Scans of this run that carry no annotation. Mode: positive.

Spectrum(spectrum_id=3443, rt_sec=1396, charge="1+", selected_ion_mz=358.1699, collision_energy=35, ions=[(342.904, 76), (341.943, 65), (341.028, 4), (340.161, 4), (337.263, 18), (324.903, 72), (323.891, 7), (319.091, 3), (316.234, 20), (313.992, 7), (306.891, 11), (297.004, 47), (295.963, 39), (295.266, 13), (294.254, 100), (288.926, 8), (272.073, 8), (271.167, 17), (260.866, 6), (259.991, 8), (259.020, 7), (258.241, 7), (256.972, 5), (256.198, 5), (250.079, 4), (228.165, 9), (227.171, 5), (208.924, 6), (190.124, 5), (179.977, 7), (163.002, 7), (144.932, 6), (132.990, 3), (127.053, 3), (116.930, 5), (114.993, 8)])

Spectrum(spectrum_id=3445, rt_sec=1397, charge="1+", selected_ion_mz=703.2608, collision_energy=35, ions=[(684.275, 34), (653.427, 45), (570.351, 9), (560.516, 57), (503.142, 22), (490.575, 28), (480.317, 25), (462.331, 22), (453.368, 25), (438.185, 21), (411.187, 16), (395.451, 92), (363.250, 100)])

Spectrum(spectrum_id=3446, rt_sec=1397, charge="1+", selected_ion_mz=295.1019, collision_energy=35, ions=[(285.922, 2), (278.079, 3), (277.016, 100), (275.272, 2), (267.010, 3), (259.165, 84), (255.072, 8), (250.120, 12), (248.915, 19), (241.029, 43), (238.975, 2), (238.240, 5), (229.095, 5), (222.980, 9), (216.886, 9), (213.233, 3), (205.135, 18), (197.020, 5), (195.252, 2), (177.026, 3), (174.999, 19), (168.990, 12), (166.166, 2), (163.035, 5), (160.848, 7), (159.944, 2), (150.992, 2), (145.016, 43), (132.984, 41), (130.098, 3), (127.028, 3), (120.986, 8), (117.123, 3), (114.979, 81), (96.940, 44), (85.064, 5)])

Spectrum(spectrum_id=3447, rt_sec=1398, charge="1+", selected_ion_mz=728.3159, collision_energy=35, ions=[(710.921, 16), (710.240, 17), (684.090, 12), (614.220, 37), (596.610, 14), (536.396, 15), (520.076, 21), (464.360, 100), (447.416, 38), (369.882, 30), (327.996, 17), (277.007, 28)])

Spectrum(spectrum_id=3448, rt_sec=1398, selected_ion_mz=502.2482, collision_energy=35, ions=[(485.274, 51), (484.302, 100), (472.343, 27), (466.401, 8), (456.420, 23), (440.366, 21), (437.309, 27), (436.142, 59), (429.801, 35), (400.948, 61), (397.793, 27), (386.038, 10), (382.978, 21), (371.968, 48), (365.427, 11), (340.303, 10), (326.026, 70), (325.232, 41), (302.888, 26), (296.251, 13), (295.165, 15), (224.882, 20), (163.022, 46), (144.955, 13)])

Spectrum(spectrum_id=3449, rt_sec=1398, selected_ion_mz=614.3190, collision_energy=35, ions=[(596.312, 67), (595.375, 8), (590.238, 33), (585.365, 43), (578.211, 11), (570.285, 52), (568.481, 100), (566.904, 12), (541.277, 21), (533.091, 25), (527.035, 31), (524.563, 20), (510.353, 24), (485.135, 66), (484.180, 84), (482.199, 14), (466.058, 45), (463.467, 19), (451.965, 78), (450.257, 13), (440.122, 11), (355.956, 73), (338.153, 13), (321.042, 18), (287.122, 25), (241.210, 13)])

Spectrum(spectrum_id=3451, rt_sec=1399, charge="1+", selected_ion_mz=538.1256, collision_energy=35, ions=[(520.276, 12), (463.160, 1), (409.087, 68), (334.009, 100), (317.053, 4), (306.093, 9), (231.111, 6)])

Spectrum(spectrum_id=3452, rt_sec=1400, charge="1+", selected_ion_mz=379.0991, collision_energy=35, ions=[(369.280, 7), (363.794, 2), (362.357, 4), (361.097, 89), (360.198, 15), (343.145, 19), (334.155, 6), (333.037, 2), (331.248, 3), (323.099, 5), (321.158, 22), (318.927, 10), (317.251, 3), (312.833, 21), (305.298, 100), (298.293, 7), (297.132, 4), (289.210, 8), (279.042, 4), (277.882, 8), (277.197, 2), (276.184, 12), (272.011, 3), (270.253, 5), (261.074, 4), (251.309, 2), (248.992, 2), (247.044, 82), (232.033, 35), (229.854, 4), (205.110, 5), (199.193, 2), (188.010, 5), (144.918, 2), (133.986, 3), (129.062, 10)])

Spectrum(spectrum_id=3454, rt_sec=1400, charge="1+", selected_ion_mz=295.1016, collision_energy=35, ions=[(286.107, 9), (277.056, 100), (276.032, 16), (259.961, 3), (258.991, 99), (256.846, 4), (254.901, 18), (253.046, 5), (250.251, 19), (249.134, 23), (241.045, 42), (238.936, 5), (235.011, 5), (230.853, 3), (229.194, 17), (228.247, 11), (223.069, 8), (220.143, 4), (219.254, 4), (205.049, 16), (195.200, 5), (189.996, 5), (175.124, 15), (169.112, 12), (163.059, 6), (161.143, 5), (145.001, 55), (138.951, 5), (133.015, 40), (129.110, 3), (126.962, 6), (121.035, 7), (114.911, 92), (111.026, 4), (108.939, 3), (96.940, 22)])

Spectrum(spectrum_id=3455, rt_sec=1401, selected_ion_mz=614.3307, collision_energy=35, ions=[(596.063, 100), (569.885, 31), (568.047, 68), (553.789, 7), (549.678, 31), (534.977, 11), (499.153, 11), (485.530, 28), (484.881, 50), (482.312, 6), (474.264, 17), (437.889, 14), (434.760, 15), (374.018, 18), (356.283, 55)])

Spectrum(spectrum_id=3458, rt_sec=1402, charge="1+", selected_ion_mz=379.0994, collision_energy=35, ions=[(369.187, 14), (363.325, 6), (362.350, 7), (360.942, 70), (343.927, 6), (343.058, 9), (335.055, 4), (333.106, 6), (332.001, 5), (325.302, 14), (324.278, 5), (312.055, 13), (307.143, 4), (305.307, 66), (297.094, 12), (295.297, 5), (292.090, 5), (288.004, 6), (285.127, 4), (284.269, 3), (279.234, 5), (277.163, 4), (276.104, 4), (266.723, 5), (264.818, 19), (262.885, 4), (262.128, 4), (261.137, 4), (259.981, 3), (247.015, 100), (242.986, 10), (232.016, 4), (208.985, 4), (200.794, 3), (196.181, 4), (172.109, 6)])

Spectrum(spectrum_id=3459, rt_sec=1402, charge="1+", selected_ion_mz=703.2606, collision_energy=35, ions=[(684.473, 21), (671.758, 29), (649.353, 11), (582.333, 15), (571.041, 18), (569.772, 8), (569.154, 13), (568.431, 19), (553.255, 28), (532.825, 100), (462.090, 17), (363.184, 19), (306.315, 10)])

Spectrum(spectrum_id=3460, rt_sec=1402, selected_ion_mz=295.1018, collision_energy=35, ions=[(285.922, 4), (276.905, 100), (273.058, 2), (272.276, 12), (271.179, 12), (267.064, 2), (263.244, 2), (259.020, 78), (254.996, 10), (254.114, 2), (249.178, 18), (241.017, 29), (225.151, 2), (223.058, 7), (217.010, 7), (214.149, 4), (210.963, 2), (204.912, 18), (199.071, 5), (196.856, 3), (186.893, 7), (184.183, 2), (174.977, 14), (169.095, 8), (164.916, 2), (163.108, 3), (161.117, 3), (144.998, 31), (139.080, 2), (132.989, 26), (132.062, 3), (126.947, 8), (121.032, 6), (114.977, 62), (96.968, 22), (86.923, 2)])

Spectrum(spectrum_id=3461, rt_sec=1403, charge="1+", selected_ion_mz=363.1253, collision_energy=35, ions=[(346.051, 18), (345.046, 83), (344.105, 60), (341.117, 10), (333.160, 22), (320.337, 32), (318.217, 16), (317.125, 60), (316.196, 21), (314.996, 23), (299.860, 14), (299.049, 18), (297.721, 22), (294.872, 10), (281.089, 11), (280.102, 16), (275.188, 57), (273.972, 12), (273.153, 33), (272.177, 46), (264.072, 10), (262.980, 11), (231.206, 100), (229.140, 60), (228.005, 10), (216.092, 18), (215.124, 34), (204.174, 11), (200.045, 9), (189.169, 37), (187.004, 28), (149.008, 14), (148.014, 77), (134.007, 9), (132.027, 9), (129.827, 13)])

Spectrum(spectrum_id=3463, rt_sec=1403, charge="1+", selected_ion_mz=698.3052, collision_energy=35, ions=[(680.582, 24), (665.457, 71), (652.005, 21), (644.085, 10), (580.216, 88), (528.926, 100), (528.120, 83), (506.324, 31), (433.350, 32)])

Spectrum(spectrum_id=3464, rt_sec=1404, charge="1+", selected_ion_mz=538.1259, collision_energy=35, ions=[(520.221, 12), (463.319, 2), (409.040, 69), (391.274, 1), (368.161, 1), (334.052, 100), (317.175, 5), (306.125, 12), (231.074, 7)])

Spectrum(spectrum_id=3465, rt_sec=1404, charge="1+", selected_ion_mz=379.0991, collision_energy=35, ions=[(363.390, 6), (362.329, 19), (361.321, 67), (360.275, 20), (356.665, 4), (351.161, 8), (350.389, 3), (348.307, 10), (343.078, 12), (335.341, 10), (334.283, 6), (333.158, 14), (323.289, 7), (320.982, 3), (317.022, 4), (316.166, 2), (307.334, 3), (305.318, 77), (301.140, 6), (297.203, 2), (289.181, 3), (274.060, 5), (272.920, 4), (265.951, 2), (264.933, 20), (262.229, 6), (247.004, 100), (243.087, 3), (233.885, 2), (215.966, 10), (203.161, 4), (180.172, 3), (160.045, 3), (141.005, 3), (131.824, 3), (128.938, 7)])

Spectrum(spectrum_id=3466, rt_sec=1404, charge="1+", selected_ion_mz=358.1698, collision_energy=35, ions=[(351.305, 2), (341.898, 46), (340.854, 74), (340.017, 10), (338.186, 1), (330.917, 2), (322.153, 2), (318.116, 4), (315.283, 3), (312.697, 4), (301.181, 2), (296.027, 100), (294.915, 86), (285.146, 2), (278.064, 2), (272.967, 1), (267.059, 1), (262.236, 1), (259.760, 27), (258.936, 22), (258.197, 6), (242.039, 2), (241.118, 3), (227.075, 2), (225.989, 4), (209.835, 9), (208.864, 12), (196.230, 1), (164.141, 2), (150.011, 2), (145.087, 3), (133.017, 3), (129.920, 2), (129.144, 1), (115.952, 3), (115.004, 8)])

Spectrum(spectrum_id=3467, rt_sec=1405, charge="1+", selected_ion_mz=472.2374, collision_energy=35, ions=[(456.341, 43), (455.187, 8), (450.743, 7), (428.184, 9), (414.693, 5), (399.416, 9), (374.280, 9), (370.206, 30), (358.166, 6), (354.371, 6), (345.239, 21), (341.988, 21), (340.818, 38), (325.308, 26), (315.204, 7), (311.980, 57), (308.000, 9), (297.224, 13), (296.330, 30), (294.995, 32), (293.907, 78), (289.248, 12), (286.889, 15), (276.960, 18), (266.053, 52), (265.129, 100), (264.090, 79), (258.845, 34), (257.950, 6), (246.149, 5), (245.081, 19), (241.143, 7), (237.230, 6), (229.238, 10), (210.142, 8), (134.035, 19)])

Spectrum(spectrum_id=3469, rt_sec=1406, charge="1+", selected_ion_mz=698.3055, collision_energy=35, ions=[(668.322, 47), (608.438, 12), (577.128, 25), (567.039, 100), (565.182, 52), (536.318, 11), (520.442, 22), (499.319, 14), (457.084, 40), (432.452, 15), (358.208, 45), (339.337, 12), (228.963, 41)])

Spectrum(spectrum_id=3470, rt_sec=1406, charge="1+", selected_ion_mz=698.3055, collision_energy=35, ions=[(681.399, 55), (601.034, 21), (570.089, 51), (566.803, 54), (549.174, 50), (537.579, 20), (536.979, 31), (508.326, 34), (499.020, 29), (473.444, 57), (419.061, 36), (391.021, 100), (378.194, 18), (360.124, 23), (282.113, 60)])

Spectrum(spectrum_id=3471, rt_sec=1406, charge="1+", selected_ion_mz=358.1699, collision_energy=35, ions=[(341.982, 57), (341.271, 34), (335.955, 2), (327.298, 2), (324.212, 2), (320.872, 3), (317.969, 5), (314.804, 4), (312.869, 9), (312.036, 2), (295.975, 98), (295.075, 100), (294.282, 18), (292.943, 1), (290.936, 2), (277.015, 2), (259.847, 43), (258.999, 23), (258.171, 11), (245.216, 2), (241.153, 2), (227.284, 3), (225.994, 7), (224.026, 2), (209.953, 13), (208.875, 12), (180.127, 2), (179.094, 1), (175.049, 2), (163.993, 2), (163.041, 3), (150.989, 3), (150.053, 2), (133.037, 3), (116.065, 3), (115.028, 4)])

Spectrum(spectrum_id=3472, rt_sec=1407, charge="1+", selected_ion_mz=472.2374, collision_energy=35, ions=[(456.926, 7), (456.293, 22), (445.823, 8), (438.052, 6), (428.071, 11), (426.948, 7), (422.222, 9), (394.285, 5), (364.268, 7), (356.288, 13), (351.057, 10), (345.103, 12), (343.379, 11), (342.274, 11), (340.785, 6), (312.058, 37), (308.218, 6), (307.164, 6), (303.892, 8), (296.247, 11), (294.959, 28), (293.989, 62), (266.321, 9), (265.215, 100), (264.063, 94), (261.095, 6), (260.030, 28), (258.895, 17), (257.871, 7), (244.997, 7), (241.096, 7), (211.070, 6), (179.102, 19), (175.047, 8), (163.009, 5), (146.155, 9)])

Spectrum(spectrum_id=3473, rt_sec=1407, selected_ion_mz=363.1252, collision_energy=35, ions=[(354.811, 13), (346.303, 11), (345.237, 60), (344.139, 69), (334.060, 13), (333.091, 16), (331.087, 5), (327.274, 7), (322.212, 10), (320.099, 10), (318.981, 10), (317.230, 67), (315.667, 12), (304.234, 7), (303.132, 12), (298.975, 13), (296.171, 13), (282.016, 7), (275.138, 46), (273.111, 50), (264.201, 14), (262.916, 6), (250.171, 8), (245.117, 5), (233.136, 8), (232.083, 5), (231.190, 100), (229.180, 33), (216.118, 7), (215.169, 21), (201.096, 22), (200.009, 12), (148.030, 46), (134.001, 18), (133.030, 7), (130.067, 7)])

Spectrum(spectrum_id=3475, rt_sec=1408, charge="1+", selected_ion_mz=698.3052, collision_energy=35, ions=[(680.819, 40), (608.420, 42), (607.113, 37), (605.819, 39), (580.397, 28), (568.897, 14), (567.396, 19), (565.553, 100), (522.273, 79), (478.388, 40), (471.071, 26), (432.469, 39), (334.374, 52)])

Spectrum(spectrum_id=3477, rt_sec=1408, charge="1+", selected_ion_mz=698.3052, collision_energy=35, ions=[(681.835, 13), (681.078, 55), (677.026, 100), (609.413, 80), (570.449, 32), (566.289, 34), (565.371, 37), (447.061, 26), (437.486, 46), (380.457, 55)])

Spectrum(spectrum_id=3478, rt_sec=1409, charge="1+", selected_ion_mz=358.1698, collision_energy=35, ions=[(348.877, 1), (346.889, 2), (345.793, 2), (342.153, 17), (341.353, 52), (339.359, 4), (330.995, 2), (323.927, 3), (317.932, 2), (315.358, 3), (314.093, 2), (313.231, 4), (299.070, 2), (295.999, 100), (295.052, 36), (291.004, 2), (286.320, 1), (259.763, 33), (238.249, 2), (228.256, 2), (227.083, 2), (226.128, 4), (210.079, 5), (209.041, 8), (203.138, 1), (196.062, 1), (179.992, 2), (178.841, 2), (163.958, 1), (163.110, 2), (157.998, 2), (150.829, 3), (149.910, 3), (144.843, 1), (116.077, 2), (114.992, 6)])

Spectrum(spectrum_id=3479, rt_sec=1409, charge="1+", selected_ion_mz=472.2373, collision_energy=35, ions=[(462.163, 10), (456.449, 24), (455.072, 3), (438.521, 6), (410.344, 3), (399.087, 5), (393.056, 7), (392.273, 2), (374.268, 23), (370.177, 3), (369.177, 4), (363.129, 5), (356.918, 6), (355.765, 10), (344.993, 4), (342.877, 17), (341.883, 12), (340.956, 18), (340.279, 15), (324.765, 12), (312.244, 2), (297.307, 4), (294.151, 12), (271.223, 4), (266.113, 14), (265.178, 100), (264.098, 54), (260.174, 16), (259.311, 17), (245.301, 16), (221.147, 5), (217.108, 3), (211.151, 3), (210.091, 3), (174.100, 20), (170.983, 4)])

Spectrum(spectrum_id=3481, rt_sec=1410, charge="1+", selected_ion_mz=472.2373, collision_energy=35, ions=[(453.807, 1), (434.743, 1), (426.326, 2), (425.305, 2), (408.325, 2), (399.275, 1), (395.478, 1), (368.249, 1), (341.286, 1), (339.751, 15), (295.162, 14), (264.119, 100), (258.812, 10), (257.969, 1), (240.977, 4), (209.002, 3), (175.040, 1), (174.158, 10)])

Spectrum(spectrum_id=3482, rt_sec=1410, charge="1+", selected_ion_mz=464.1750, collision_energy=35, ions=[(446.238, 8), (428.349, 1), (332.228, 100), (314.287, 10), (302.189, 1), (170.098, 5), (152.060, 2)])

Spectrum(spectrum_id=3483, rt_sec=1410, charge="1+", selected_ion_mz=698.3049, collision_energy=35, ions=[(682.571, 36), (680.921, 58), (666.894, 72), (570.300, 60), (567.597, 31), (552.425, 100), (518.266, 58), (513.566, 89), (503.187, 42), (492.988, 81), (433.369, 69)])

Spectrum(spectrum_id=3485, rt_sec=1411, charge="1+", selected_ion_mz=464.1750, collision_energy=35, ions=[(447.299, 4), (446.256, 8), (333.185, 34), (332.208, 100), (315.298, 3), (314.182, 7), (302.329, 2), (171.095, 1), (170.084, 6), (152.005, 2)])

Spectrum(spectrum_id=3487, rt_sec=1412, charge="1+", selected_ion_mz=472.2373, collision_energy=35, ions=[(453.982, 3), (426.201, 9), (418.243, 1), (367.808, 2), (340.880, 2), (339.849, 8), (333.155, 1), (294.934, 15), (264.052, 100), (240.995, 2), (174.029, 7), (163.073, 2)])

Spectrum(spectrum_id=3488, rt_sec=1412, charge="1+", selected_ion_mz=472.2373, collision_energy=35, ions=[(461.353, 3), (455.354, 6), (454.479, 8), (431.155, 1), (426.976, 2), (426.062, 2), (387.353, 2), (382.736, 2), (364.227, 1), (355.139, 2), (342.042, 3), (341.156, 4), (340.040, 14), (326.230, 1), (325.331, 2), (296.958, 2), (295.022, 25), (276.945, 3), (265.081, 8), (264.177, 100), (263.109, 8), (259.968, 1), (256.940, 1), (245.076, 2), (240.833, 4), (208.945, 2), (185.975, 2), (179.189, 2), (174.158, 15)])

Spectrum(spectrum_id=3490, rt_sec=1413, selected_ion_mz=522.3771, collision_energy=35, ions=[(505.239, 2), (504.227, 4), (474.341, 2), (425.211, 2), (407.127, 2), (393.118, 2), (391.016, 22), (385.408, 1), (352.896, 2), (352.099, 5), (314.149, 1), (293.999, 1), (271.974, 1), (182.010, 100), (165.091, 15)])

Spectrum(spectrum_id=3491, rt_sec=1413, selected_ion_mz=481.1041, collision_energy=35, ions=[(463.207, 6), (363.098, 1), (352.193, 100), (334.981, 2), (334.101, 2), (305.264, 3), (231.074, 1), (199.004, 1)])

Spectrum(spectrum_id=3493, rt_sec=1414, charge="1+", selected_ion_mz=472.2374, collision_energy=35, ions=[(454.248, 1), (426.172, 4), (368.101, 2), (340.741, 2), (339.740, 14), (294.971, 23), (277.051, 1), (264.044, 100), (259.018, 10), (223.006, 2), (208.824, 2), (174.166, 12), (144.982, 1)])

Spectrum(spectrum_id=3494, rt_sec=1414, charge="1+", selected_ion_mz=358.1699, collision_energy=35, ions=[(340.697, 56), (339.725, 8), (312.226, 1), (295.011, 100), (277.052, 2), (258.910, 33), (258.168, 10), (240.901, 3), (225.968, 4), (208.775, 14), (162.905, 2), (150.055, 3), (145.030, 1), (132.892, 2), (127.022, 1), (114.994, 8)])

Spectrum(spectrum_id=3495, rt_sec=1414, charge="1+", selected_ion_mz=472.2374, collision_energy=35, ions=[(455.439, 11), (454.454, 5), (437.100, 1), (436.294, 2), (426.461, 6), (412.999, 2), (399.315, 4), (381.266, 4), (367.990, 1), (341.965, 2), (340.981, 13), (340.072, 21), (336.953, 1), (325.888, 2), (323.287, 1), (314.117, 1), (295.796, 2), (294.984, 36), (265.150, 8), (264.131, 100), (259.041, 15), (258.224, 8), (245.289, 6), (209.000, 1), (204.987, 2), (175.035, 2), (174.140, 11), (166.960, 4)])

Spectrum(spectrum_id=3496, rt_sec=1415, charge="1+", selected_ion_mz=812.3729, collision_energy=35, ions=[(794.107, 33), (768.840, 41), (678.727, 47), (653.463, 70), (641.746, 69), (640.547, 73), (604.603, 100), (471.975, 50), (329.972, 32), (264.099, 15)])

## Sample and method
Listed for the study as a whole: Petroselinum crispum, blank sample
Acquired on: LTQ-FT (Thermo Fisher Scientific)
Sample: tissue: root; cultivar: Paramount; organism: Petroselinum crispum; treatment: cultivation shelf grown
Dataset: LC-MS analysis of parsley
